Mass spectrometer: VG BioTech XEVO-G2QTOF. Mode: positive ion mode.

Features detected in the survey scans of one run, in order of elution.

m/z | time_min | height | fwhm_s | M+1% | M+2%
263.869 | 14.55 | 1.2e2 | 3 | - | -
241.881 | 14.57 | 1.2e2 | 5 | - | -
182.957 | 14.57 | 1.5e2 | 2 | - | -
107.947 | 14.59 | 2.3e2 | 3 | - | -
145.954 | 14.59 | 1.6e2 | 5 | - | -
223.060 | 14.59 | 1.4e2 | 4 | - | -
136.953 | 14.59 | 1.9e2 | 3 | - | -
161.970 | 14.59 | 1.7e2 | 3 | - | -
171.992 | 14.62 | 1.8e2 | 7 | - | -
154.969 | 14.62 | 1.4e2 | 11 | - | -
258.889 | 14.63 | 1.5e2 | 5 | - | -
164.948 | 14.63 | 1.7e2 | 1 | - | -
187.959 | 14.63 | 1.5e2 | 6 | - | -
89.940 | 14.64 | 1.5e2 | 4 | - | -
161.967 | 14.64 | 1.2e2 | 5 | - | -
114.961 | 14.64 | 1.9e2 | 1 | - | -
133.950 | 14.64 | 1.4e2 | 2 | - | -
117.931 | 14.67 | 2.2e2 | 3 | - | -
142.961 | 14.68 | 2.4e2 | 8 | - | -
156.964 | 14.68 | 1.9e2 | 2 | - | -
161.970 | 14.68 | 1.1e2 | 3 | - | -
182.958 | 14.68 | 2.7e2 | 3 | - | -
114.969 | 14.68 | 1.3e2 | 3 | - | -
182.987 | 14.69 | 3.4e2 | 2 | - | -
97.967 | 14.69 | 2.8e2 | 14 | - | -
96.964 | 14.69 | 1.8e2 | 2 | - | -
146.942 | 14.71 | 1.6e2 | 6 | - | -
139.959 | 14.71 | 1.5e2 | 2 | - | -
169.976 | 14.71 | 1.2e2 | 8 | - | -
97.971 | 14.71 | 3.3e2 | 3 | - | -
161.974 | 14.71 | 1.2e2 | 2 | - | -
96.959 | 14.72 | 2.6e2 | 7 | - | -
142.958 | 14.72 | 1.8e2 | 4 | - | -
156.962 | 14.72 | 1.3e2 | 5 | - | -
145.958 | 14.72 | 1.2e2 | 5 | - | -
143.961 | 14.73 | 2.1e2 | 2 | - | -
142.965 | 14.73 | 1.5e2 | 6 | - | -
172.977 | 14.73 | 1.4e2 | 3 | - | -
258.888 | 14.74 | 1.3e2 | 8 | - | -
156.970 | 14.74 | 1.3e2 | 6 | - | -
145.927 | 14.77 | 2.6e2 | 3 | - | -
126.956 | 14.77 | 1.3e2 | 3 | - | -
147.932 | 14.77 | 1.2e2 | 8 | - | -
142.960 | 14.78 | 2.7e2 | 6 | - | -
184.985 | 14.78 | 2.6e2 | 6 | - | -
136.951 | 14.78 | 1.8e2 | 3 | - | -
128.970 | 14.78 | 1.4e2 | 5 | - | -
117.934 | 14.78 | 3.7e2 | 7 | - | -
153.130 | 14.78 | 1.1e2 | 4 | - | -
107.950 | 14.80 | 2.7e2 | 7 | - | -
140.992 | 14.80 | 1.5e2 | 2 | - | -
143.962 | 14.80 | 3.0e2 | 3 | - | -
145.951 | 14.81 | 1.4e2 | 3 | - | -
107.947 | 14.81 | 2.3e2 | 6 | - | -
89.940 | 14.81 | 1.5e2 | 2 | - | -
182.960 | 14.82 | 1.8e2 | 3 | - | -
146.938 | 14.84 | 3.0e2 | 4 | - | -
149.929 | 14.84 | 1.2e2 | 3 | - | -
184.980 | 14.85 | 1.8e2 | 8 | - | -
182.965 | 14.85 | 1.2e2 | 5 | - | -
171.994 | 14.87 | 1.3e2 | 8 | - | -
136.948 | 14.87 | 1.7e2 | 3 | - | -
96.958 | 14.87 | 1.5e2 | 6 | - | -
139.960 | 14.88 | 2.2e2 | 5 | - | -
187.961 | 14.89 | 1.8e2 | 3 | - | -
112.956 | 14.92 | 1.6e2 | 2 | - | -
303.882 | 14.92 | 1.5e2 | 2 | - | -
147.929 | 14.92 | 1.2e2 | 4 | - | -
184.986 | 14.94 | 2.2e2 | 4 | - | -
156.962 | 14.96 | 1.3e2 | 3 | - | -
161.962 | 14.96 | 1.2e2 | 2 | - | -
182.962 | 14.98 | 1.2e2 | 3 | - | -
164.947 | 14.98 | 1.2e2 | 3 | - | -
